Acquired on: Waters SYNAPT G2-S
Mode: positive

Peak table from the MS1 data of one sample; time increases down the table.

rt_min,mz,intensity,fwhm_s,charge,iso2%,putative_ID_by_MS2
14.52,240.231,6.0e2,2,-,-,
14.54,187.144,6.4e2,4,-,-,
14.54,770.117,9.3e2,2,-,-,
14.55,240.233,8.3e2,5,-,-,
14.56,418.577,5.3e2,3,-,-,
14.56,836.148,1.4e3,5,-,-,
14.57,768.122,8.4e3,5,1,9,C21H37N7O16P3S+
14.57,428.037,1.7e3,11,-,-,
14.57,384.565,1.5e3,6,-,-,
14.57,508.002,7.5e2,3,-,-,
14.57,1061.547,5.2e2,1,-,-,
14.57,791.109,6.8e2,2,-,-,
14.58,1196.999,9.8e2,3,-,-,
14.59,790.105,2.1e3,4,-,-,
14.59,261.127,8.2e2,4,-,-,
14.59,1196.592,1.0e3,3,-,-,
14.60,812.082,1.1e3,4,-,-,
14.63,759.229,2.4e3,5,-,-,
14.65,380.119,1.4e3,6,-,-,
